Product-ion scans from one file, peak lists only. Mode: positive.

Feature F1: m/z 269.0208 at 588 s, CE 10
Product m/z	Abund
149.0234	999
150.0267	69
167.0339	341
195.0126	53
222.9914	117
241.0019	282
244.9734	76
262.9839	70

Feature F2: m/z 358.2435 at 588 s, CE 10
Product m/z	Abund
133.0852	23
327.2010	526
328.2046	47
358.2433	999

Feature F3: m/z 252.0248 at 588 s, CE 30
Product m/z	Abund
62.9820	536
104.1072	80
105.0337	444
122.0194	128
175.0346	148
185.0190	280
210.9980	67
229.0088	999
230.0122	52

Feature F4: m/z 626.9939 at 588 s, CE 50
Product m/z	Abund
84.0446	715
86.0967	999
101.0712	256
102.0552	692
110.0715	870
131.1180	168
155.0817	210
173.0922	517
201.0872	217
258.1086	155

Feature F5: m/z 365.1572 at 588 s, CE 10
Product m/z	Abund
364.3574	5
365.1564	999

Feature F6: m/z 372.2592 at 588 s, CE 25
Product m/z	Abund
89.0599	999
133.0861	940
177.1122	253
222.9914	386
223.9948	273
224.9966	270
241.0020	953
242.0054	650
242.9964	265
243.0092	715

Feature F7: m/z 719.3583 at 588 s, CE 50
Product m/z	Abund
70.0655	677
84.0447	999
86.0968	983
102.0553	406
110.0716	414
112.0872	362
156.0770	767
226.0824	544
235.1191	512
253.1297	391

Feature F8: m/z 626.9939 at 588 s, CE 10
Product m/z	Abund
626.9936	999
627.3275	963

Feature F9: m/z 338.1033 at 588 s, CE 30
Product m/z	Abund
197.0937	999
198.0971	71
277.0505	42

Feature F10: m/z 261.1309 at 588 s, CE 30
Product m/z	Abund
84.9595	7
175.9078	8
193.9184	6
237.9083	18
255.9188	5
261.1308	999

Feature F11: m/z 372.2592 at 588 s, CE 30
Product m/z	Abund
56.9650	457
89.0599	999
133.0860	582
197.0121	244
215.0227	219
222.9915	222
241.0019	782
242.0053	553
242.9966	223
243.0093	553

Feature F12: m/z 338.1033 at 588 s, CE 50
Product m/z	Abund
56.9651	63
197.0937	999
198.0970	71

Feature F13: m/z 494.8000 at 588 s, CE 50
Product m/z	Abund
110.0964	41
153.1022	46
154.0862	999
155.0896	73
171.1128	93
172.0968	293
196.1446	99
197.1285	252
214.1550	40
215.1388	77

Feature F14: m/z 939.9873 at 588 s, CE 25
Product m/z	Abund
201.0873	273
242.1502	261
276.1193	225
655.3037	404
681.3675	206
745.8886	265
802.4307	274
802.9330	202
866.4609	197
939.9865	999

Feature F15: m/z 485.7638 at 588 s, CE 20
Product m/z	Abund
172.0968	18
485.7633	999

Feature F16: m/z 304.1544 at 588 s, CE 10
Product m/z	Abund
182.1171	14
304.1542	999

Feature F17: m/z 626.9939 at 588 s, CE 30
Product m/z	Abund
84.0447	186
86.0967	652
101.0712	200
102.0552	366
148.0606	203
155.0817	230
173.0923	999
201.0872	961
242.1501	195
258.1086	202

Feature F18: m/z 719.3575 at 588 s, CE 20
Product m/z	Abund
189.0160	41
244.0930	48
253.1296	304
409.2306	102
609.3468	93
680.3833	97
710.3519	161
710.8517	129
711.3511	49
719.3573	999

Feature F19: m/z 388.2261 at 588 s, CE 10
Product m/z	Abund
315.1972	14
315.6888	349
316.1903	106
324.2025	51
324.7039	15
347.8179	23
379.2207	125
379.7221	54
388.2261	999

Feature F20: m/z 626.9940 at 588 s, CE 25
Product m/z	Abund
86.0968	349
101.0713	132
102.0553	181
148.0607	293
155.0818	137
173.0923	776
201.0872	999
242.1500	150
258.1085	162
276.1192	138

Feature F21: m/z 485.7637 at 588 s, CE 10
Product m/z	Abund
485.7633	999

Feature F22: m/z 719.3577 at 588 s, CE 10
Product m/z	Abund
189.0159	17
710.3540	12
719.3572	999

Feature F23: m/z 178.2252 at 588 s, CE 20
Product m/z	Abund
56.9649	999
81.0700	265
95.0856	256
105.0700	330
114.9717	338
132.0064	683
132.0808	360
150.0914	249
155.9748	273
161.1072	250

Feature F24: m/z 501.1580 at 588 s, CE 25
Product m/z	Abund
72.0808	5
80.9477	8
86.0963	10
162.1123	14
317.0839	5
365.1473	6
387.1289	6
444.9254	5
501.1574	999

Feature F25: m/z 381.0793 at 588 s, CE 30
Product m/z	Abund
181.0096	299
199.0203	999
205.0462	389
248.0335	344
249.0413	394
292.0598	592
293.0668	323
299.0910	614
307.0832	458
337.0940	898

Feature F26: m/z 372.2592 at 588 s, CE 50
Product m/z	Abund
56.9651	999
58.9611	245
86.0967	80
89.0600	119
197.0122	112
198.0157	56
199.0081	40
215.0228	64

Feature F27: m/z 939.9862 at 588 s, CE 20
Product m/z	Abund
276.1193	22
655.3041	60
681.3692	27
745.8877	57
746.3894	33
802.4307	57
802.9324	23
866.4593	70
866.9623	35
939.9865	999

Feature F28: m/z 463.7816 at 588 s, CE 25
Product m/z	Abund
154.0862	271
171.1127	627
172.0968	530
189.1233	170
306.1916	577
306.6934	158
391.2445	999
391.7461	370
454.7763	239
463.7814	479

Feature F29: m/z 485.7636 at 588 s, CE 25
Product m/z	Abund
154.0859	24
171.1124	20
172.0964	32
485.7632	999

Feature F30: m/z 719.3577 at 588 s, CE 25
Product m/z	Abund
226.0824	341
235.1191	245
244.0929	402
253.1297	999
297.1194	331
409.2306	387
499.1781	243
609.3463	528
680.3835	607
719.3571	323

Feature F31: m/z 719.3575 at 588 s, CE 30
Product m/z	Abund
226.0824	954
235.1191	472
244.0929	800
253.1297	999
297.1194	683
409.2307	436
412.1460	349
499.1783	408
609.3464	787
680.3837	993

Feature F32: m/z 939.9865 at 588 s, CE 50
Product m/z	Abund
70.0655	122
84.0448	462
84.0812	145
86.0968	844
101.0713	272
102.0553	304
110.0716	999
131.1182	139
173.0924	366
201.0873	347

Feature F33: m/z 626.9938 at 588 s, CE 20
Product m/z	Abund
148.0607	124
173.0923	141
201.0871	281
276.1191	69
560.3002	59
577.9761	103
578.3097	98
621.3197	117
621.6531	92
626.9935	999

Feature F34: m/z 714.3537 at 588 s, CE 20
Product m/z	Abund
186.0734	99
204.0840	171
274.0898	644
292.1002	209
563.3041	999
563.6384	804
563.9726	408
617.3220	633
617.6559	550
617.9907	308

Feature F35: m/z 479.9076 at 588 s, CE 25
Product m/z	Abund
84.0447	999
86.0967	723
101.0712	530
102.0552	387
173.1287	338
226.0823	950
253.1297	431
297.1195	355
349.1141	418
396.2120	416

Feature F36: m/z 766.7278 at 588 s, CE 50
Product m/z	Abund
72.0786	581
84.0423	985
84.0787	327
101.0688	452
110.0692	999
129.1002	251
181.1064	326
200.1010	359
201.0851	304
209.1015	557

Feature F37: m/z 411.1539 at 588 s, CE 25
Product m/z	Abund
80.9479	77
82.9449	41
104.1071	105
184.0734	104
235.0942	87
298.9360	42
342.9629	67
365.1481	999
366.1511	110
382.9554	47

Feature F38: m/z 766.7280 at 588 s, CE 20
Product m/z	Abund
200.1001	346
201.0839	235
218.1106	944
328.1591	263
346.1696	227
694.6927	266
737.0435	358
737.3783	458
737.7126	231
766.7271	999

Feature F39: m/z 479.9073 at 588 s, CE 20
Product m/z	Abund
84.0446	530
226.0822	999
253.1296	321
269.1245	310
297.1193	506
340.6957	386
349.1142	302
396.2115	426
404.7247	491
461.2665	437

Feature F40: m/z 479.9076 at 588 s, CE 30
Product m/z	Abund
84.0447	999
86.0968	878
101.0712	524
102.0553	397
173.1286	417
181.0611	243
226.0824	683
252.0981	320
253.1297	298
349.1142	339

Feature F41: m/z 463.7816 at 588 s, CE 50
Product m/z	Abund
153.1023	108
154.0863	999
155.0895	63
171.1128	171
172.0968	192
196.1445	133
197.1285	146

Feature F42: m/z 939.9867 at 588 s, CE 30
Product m/z	Abund
86.0969	765
101.0714	410
110.0718	801
173.0925	318
201.0873	999
242.1502	571
258.1087	432
259.0929	364
267.1092	586
380.1932	353

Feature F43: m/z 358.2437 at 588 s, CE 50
Product m/z	Abund
56.9634	226
72.0794	172
84.9584	467
88.0203	310
89.0584	999
102.9690	167
116.0516	170
176.9375	215
192.9099	151
307.8537	125

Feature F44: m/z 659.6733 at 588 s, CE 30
Product m/z	Abund
70.0656	464
72.0812	999
129.1026	293
156.0771	200
169.1338	698
197.1288	394
270.1200	296
285.1193	237
414.1626	173
569.2317	483

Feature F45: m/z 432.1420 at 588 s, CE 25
Product m/z	Abund
159.0286	94
184.0524	999
185.0559	69
256.1100	245
318.8351	197
320.8306	93
336.8457	149
338.8402	75
390.8198	80
432.1418	671

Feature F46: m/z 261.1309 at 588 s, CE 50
Product m/z	Abund
56.9639	511
84.9588	999
102.9695	153
111.8912	229
129.9019	325
137.0226	197
147.9124	315
165.9230	442
183.9337	186
261.1307	146

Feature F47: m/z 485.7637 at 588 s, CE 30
Product m/z	Abund
154.0861	41
171.1126	17
172.0965	37
421.7389	17
485.7634	999

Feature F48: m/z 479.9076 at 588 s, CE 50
Product m/z	Abund
70.0654	319
84.0447	999
86.0968	846
101.0712	219
102.0553	196
110.0716	240
156.0770	332
173.1286	286
235.1191	196
253.1298	188

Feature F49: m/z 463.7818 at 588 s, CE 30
Product m/z	Abund
154.0862	921
171.1128	886
172.0967	999
189.1234	156
297.1863	138
306.1916	806
306.6940	187
391.2445	955
391.7463	372
415.2550	260

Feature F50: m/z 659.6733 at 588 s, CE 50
Product m/z	Abund
70.0656	999
72.0812	800
84.0812	379
110.0716	539
129.1026	357
156.0770	394
162.1028	171
169.1338	269
253.0936	143
270.1202	113

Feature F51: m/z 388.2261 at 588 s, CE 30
Product m/z	Abund
154.0861	487
171.1126	44
172.0967	999
173.1001	68
197.1283	131
215.1393	45
263.1599	108
288.1918	123
315.6885	145
316.1913	56

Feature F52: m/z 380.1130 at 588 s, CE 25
Product m/z	Abund
222.0186	153
248.0342	336
249.0422	84
263.0578	98
292.0604	755
293.0660	90
307.0839	754
337.0945	999
338.0976	113
380.1127	702

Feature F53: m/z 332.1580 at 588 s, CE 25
Product m/z	Abund
128.0815	25
135.0027	16
154.0861	14
194.0786	30
211.1188	24
248.9003	21
308.8998	59
314.1472	16
315.1339	15
332.1580	999

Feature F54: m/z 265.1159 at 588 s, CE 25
Product m/z	Abund
58.0643	171
89.0589	999
135.0022	287
152.0313	343
169.9325	370
237.9081	292
241.8759	196
241.9187	193
241.9960	230
265.1181	287

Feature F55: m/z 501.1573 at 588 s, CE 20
Product m/z	Abund
162.1124	8
365.1483	6
387.1303	5
501.1576	999

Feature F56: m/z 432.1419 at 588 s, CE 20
Product m/z	Abund
141.0173	16
159.0280	34
184.0517	382
256.1095	126
320.8302	27
432.1417	999

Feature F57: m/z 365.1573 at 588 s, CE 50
Product m/z	Abund
56.9644	329
119.0012	304
137.0118	280
163.0275	979
181.0380	387
189.0431	245
207.0537	999
233.0694	362
251.0800	350
277.0957	130

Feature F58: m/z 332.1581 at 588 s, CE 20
Product m/z	Abund
128.0816	18
135.0027	19
230.8897	16
248.9008	30
290.8895	15
308.8681	14
308.8990	44
313.2745	14
315.1330	14
332.1581	999

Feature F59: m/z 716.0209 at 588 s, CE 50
Product m/z	Abund
60.0448	100
70.0656	999
84.0448	323
84.0812	902
86.0969	282
102.0554	222
110.0717	236
112.0873	151
115.0869	135
129.1026	645

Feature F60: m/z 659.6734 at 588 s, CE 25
Product m/z	Abund
70.0656	286
72.0812	999
129.1024	310
169.1338	735
197.1287	600
229.1183	153
270.1199	225
285.1192	329
383.1799	425
569.2315	573

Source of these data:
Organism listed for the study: Homo sapiens
Dataset: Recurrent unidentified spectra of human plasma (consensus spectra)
